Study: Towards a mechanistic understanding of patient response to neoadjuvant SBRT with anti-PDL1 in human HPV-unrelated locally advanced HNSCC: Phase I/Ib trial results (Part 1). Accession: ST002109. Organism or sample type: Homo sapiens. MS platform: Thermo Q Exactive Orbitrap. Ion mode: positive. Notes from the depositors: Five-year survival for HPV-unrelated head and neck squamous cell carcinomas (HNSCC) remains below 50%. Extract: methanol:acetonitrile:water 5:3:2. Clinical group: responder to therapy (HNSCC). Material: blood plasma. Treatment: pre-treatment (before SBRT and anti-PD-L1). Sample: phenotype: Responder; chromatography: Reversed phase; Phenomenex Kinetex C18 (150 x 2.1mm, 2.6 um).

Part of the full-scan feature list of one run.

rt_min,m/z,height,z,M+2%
2.87,749.587,2.4e4,-,-
2.87,169.145,2.1e4,-,-
2.87,813.682,2.0e4,-,-
2.87,194.140,1.9e4,-,-
2.87,130.097,1.8e4,-,-
2.87,797.585,1.7e4,-,-
2.87,768.551,1.6e4,-,-
2.87,154.134,1.5e4,-,-
2.87,180.124,1.5e4,-,-
2.87,733.556,1.4e4,-,-
2.87,96.922,1.4e4,-,-
2.87,94.041,1.3e4,-,-
2.87,838.508,1.3e4,-,-
2.87,103.087,1.3e4,-,-
2.87,70.030,1.2e4,-,-
2.87,139.123,1.2e4,-,-
2.87,794.564,1.2e4,-,-
2.87,542.321,1.2e4,-,-
2.87,113.091,1.2e4,-,-
2.87,785.650,1.1e4,-,-
2.87,180.113,1.1e4,-,-
2.87,229.119,1.1e4,-,-
2.87,150.128,1.1e4,-,-
2.87,178.072,1.1e4,-,-
2.87,250.093,9.6e3,-,-
2.88,808.582,1.4e5,-,-
2.88,146.117,5.5e4,-,-
2.88,112.095,1.5e4,-,-
2.88,766.572,1.2e4,-,-
2.88,811.666,1.1e4,-,-
2.88,391.284,9.5e3,-,-
2.88,268.263,2.6e4,-,-
2.88,254.248,1.6e4,-,-
2.88,111.021,1.4e4,-,-
2.88,831.568,9.6e3,-,-
2.89,521.343,1.1e4,-,-
2.90,256.263,2.4e4,-,-
2.90,178.080,1.3e4,-,-
2.90,269.107,1.1e4,-,-
2.90,127.074,1.7e4,-,-
2.90,115.076,1.2e4,-,-
2.90,110.522,1.1e4,-,-
2.90,121.040,1.0e4,-,-
2.91,97.053,1.8e4,-,-
2.91,236.998,1.1e4,-,-
2.91,108.081,2.9e4,-,-
2.91,122.097,2.7e4,-,-
2.91,366.336,2.5e4,-,-
2.91,282.279,2.4e4,-,-
2.91,156.065,1.2e4,-,-
2.91,123.069,1.2e4,-,-
2.92,82.946,2.9e4,-,-
2.93,86.037,1.3e4,-,-
2.93,156.113,8.9e3,-,-
2.94,374.098,1.3e4,-,-
2.94,194.140,1.2e4,-,-
2.94,100.113,1.1e4,-,-
2.94,166.080,9.9e3,-,-
2.94,114.092,9.9e4,-,-
2.94,83.082,2.8e4,-,-
2.94,86.037,2.1e4,-,-
2.94,114.079,1.4e4,-,-
2.94,222.098,1.3e4,-,-
2.94,99.019,1.3e4,-,-
2.94,90.092,1.3e4,-,-
2.94,108.064,1.1e4,-,-
2.95,259.130,1.1e4,-,-
2.95,85.061,1.1e4,-,-
2.95,99.044,1.0e4,-,-
2.95,168.065,9.3e3,-,-
2.95,142.050,1.3e4,-,-
2.95,110.080,1.1e4,-,-
2.97,113.060,4.6e4,-,-
2.97,97.053,2.0e4,-,-
2.97,595.156,1.4e4,-,-
2.97,248.059,1.2e4,-,-
2.97,269.107,1.0e4,-,-
2.97,832.580,1.8e4,-,-
2.98,241.074,1.5e4,-,-
2.98,245.114,1.5e4,-,-
2.98,134.045,1.4e4,-,-
2.98,189.101,1.4e4,-,-
2.98,202.072,1.2e4,-,-
2.98,114.030,8.5e3,-,-
2.99,227.154,1.5e4,-,-
2.99,155.118,1.4e4,-,-
2.99,158.081,1.2e4,-,-
2.99,72.058,1.4e4,-,-
2.99,167.081,1.4e4,-,-
2.99,234.098,1.4e4,-,-
2.99,99.069,1.1e4,-,-
3.01,226.180,7.1e4,-,-
3.01,209.153,3.7e4,-,-
3.01,408.308,2.7e4,-,-
3.01,173.132,2.1e4,-,-
3.01,191.143,1.6e4,-,-
3.01,130.098,1.3e4,-,-
3.01,106.053,1.3e4,-,-
3.01,94.041,1.2e4,-,-
3.01,146.081,1.1e4,-,-
3.01,138.079,1.0e4,-,-
3.01,186.131,9.6e3,-,-
3.02,100.087,1.4e4,-,-
3.02,231.135,1.3e4,-,-
3.03,83.486,3.1e4,-,-
3.03,170.081,1.5e4,-,-
3.04,144.982,2.8e5,-,-
3.04,554.175,2.6e4,-,-
3.04,370.354,2.5e4,-,-
3.04,108.045,1.9e4,-,-
3.04,834.597,1.9e4,-,-
3.04,111.021,1.7e4,-,-
3.05,206.067,1.2e4,-,-
3.06,97.053,2.5e4,-,-
3.06,139.157,1.8e4,-,-
3.06,141.015,1.6e4,-,-
3.06,150.077,1.1e4,-,-
3.06,780.550,2.3e5,1,-
3.06,87.056,1.7e5,-,-
3.06,228.195,9.0e4,-,-
3.06,804.550,8.6e4,1,-
3.06,369.351,7.9e4,-,-
3.06,244.190,5.9e4,-,-
3.06,226.180,5.5e4,-,-
3.06,283.263,5.4e4,-,-
3.06,796.581,3.5e4,-,-
3.06,770.564,3.1e4,-,-
3.06,830.564,3.0e4,-,-
3.06,83.081,2.9e4,-,-
3.06,828.549,2.5e4,-,-
3.06,322.077,1.7e4,-,-
3.06,113.091,1.7e4,-,-
3.06,131.053,1.5e4,-,-
3.06,146.081,1.4e4,-,-
3.06,281.247,1.3e4,-,-
3.06,669.174,1.2e4,-,-
3.07,113.060,4.8e4,-,-
3.07,536.165,4.7e4,1,-
3.07,164.069,1.8e4,-,-
3.07,111.044,1.7e4,-,-
3.07,629.194,1.7e4,-,-
3.07,115.076,1.4e4,-,-
3.07,145.049,1.4e4,-,-
3.07,189.101,1.4e4,-,-
3.07,269.211,1.4e4,-,-
3.07,158.081,1.4e4,-,-
3.07,133.076,1.2e4,-,-
3.07,71.025,1.1e4,-,-
3.07,194.104,1.1e4,-,-
3.08,173.078,1.5e4,-,-
3.08,108.064,1.5e4,-,-
3.08,89.035,1.4e4,-,-
3.08,114.079,1.4e4,-,-
3.08,228.232,1.2e4,-,-
3.08,109.051,1.1e4,-,-
3.09,85.048,1.6e4,-,-
3.09,98.035,1.5e4,-,-
3.09,139.123,1.3e4,-,-
3.09,69.071,1.3e4,-,-
3.09,110.080,1.2e4,-,-
3.09,125.090,1.1e5,-,-
3.09,82.639,2.6e4,-,-
3.09,86.037,1.6e4,-,-
3.09,152.070,1.4e4,-,-
3.09,297.242,1.4e4,-,-
3.09,391.284,1.3e4,-,-
3.09,465.127,1.2e4,-,-
3.10,82.049,1.3e5,-,-
3.10,113.060,4.3e4,-,-
3.10,239.133,2.6e4,-,-
3.10,97.053,2.5e4,-,-
3.10,136.070,1.6e4,-,-
3.10,85.053,1.6e4,-,-
3.10,199.988,1.5e4,-,-
3.11,82.042,2.1e4,-,-
3.11,196.119,1.7e4,-,-
3.11,191.129,1.3e4,-,-
3.11,108.081,1.8e4,-,-
3.11,271.226,1.8e4,-,-
3.12,240.232,1.6e4,-,-
3.12,99.043,1.5e4,-,-
3.13,362.305,4.8e4,-,-
3.13,629.195,3.8e4,1,-
3.13,611.167,2.2e4,-,-
3.13,223.988,1.5e4,-,-
3.13,628.194,5.2e4,-,-
3.13,89.507,2.1e4,-,-
3.13,75.101,1.5e4,-,-
3.13,160.080,1.5e4,-,-
3.13,142.134,1.4e4,-,-
3.13,115.095,1.3e4,-,-
3.13,121.040,1.2e4,-,-
3.13,254.247,1.2e4,-,-
3.14,145.985,1.5e4,-,-
3.16,104.107,3.0e5,-,-
3.16,264.090,2.6e4,-,-
3.16,241.074,2.0e4,-,-
3.16,269.211,1.3e4,-,-
3.17,298.082,2.1e4,-,-
3.17,86.037,1.4e4,-,-
